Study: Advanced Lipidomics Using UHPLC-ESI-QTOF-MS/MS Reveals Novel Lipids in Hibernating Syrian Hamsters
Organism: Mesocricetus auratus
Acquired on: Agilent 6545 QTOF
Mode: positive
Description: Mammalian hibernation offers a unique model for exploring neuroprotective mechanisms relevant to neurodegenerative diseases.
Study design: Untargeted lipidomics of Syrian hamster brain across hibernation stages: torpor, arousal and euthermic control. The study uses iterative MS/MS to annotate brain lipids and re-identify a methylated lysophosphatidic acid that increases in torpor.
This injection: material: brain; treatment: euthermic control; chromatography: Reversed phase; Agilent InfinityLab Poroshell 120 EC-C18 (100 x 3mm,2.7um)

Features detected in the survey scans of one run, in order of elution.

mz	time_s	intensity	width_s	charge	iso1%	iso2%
916.506	554	5.5e2	11	-	-	-
876.509	555	4.4e3	13	1	54	20
770.611	555	1.7e3	11	1	74	-
465.388	555	6.9e2	11	-	-	-
799.604	555	6.6e2	16	-	-	-
961.491	555	6.0e2	10	-	-	-
836.498	556	1.8e3	13	1	47	-
372.322	556	7.9e2	23	-	-	-
852.466	556	6.8e2	10	-	-	-
104.993	556	6.4e2	7	-	-	-
344.298	556	6.2e2	50	-	-	-
975.511	556	6.1e2	8	-	-	-
763.546	557	1.5e3	6	-	-	-
854.680	557	6.4e2	6	-	-	-
872.653	557	6.2e2	8	-	-	-
400.293	557	5.8e2	9	-	-	-
781.585	557	5.6e2	7	-	-	-
862.556	558	2.1e3	15	-	-	-
797.632	558	7.9e2	18	-	-	-
228.179	558	6.1e2	11	-	-	-
171.153	558	5.8e2	14	-	-	-
884.536	559	1.1e3	27	1	71	-
778.612	559	9.1e2	13	-	-	-
807.069	559	5.5e2	4	-	-	-
766.560	560	4.9e3	9	1	52	-
770.061	560	2.9e3	10	1	19	-
1554.084	560	1.2e3	9	1	90	46
1568.158	560	9.5e2	7	1	98	-
1584.153	560	8.3e2	9	1	124	-
872.557	561	3.0e3	9	1	52	26
1532.102	561	1.7e3	8	1	85	52
1516.128	561	1.6e3	9	1	87	37
941.559	561	1.1e3	9	1	58	-
568.333	561	8.3e2	7	-	-	-
868.743	561	6.8e2	19	-	-	-
1002.544	561	6.7e2	10	-	-	-
938.585	562	2.0e3	10	1	65	-
964.576	562	1.0e3	11	-	-	-
913.551	562	7.2e2	11	2	119	-
896.570	562	7.1e2	5	-	-	-
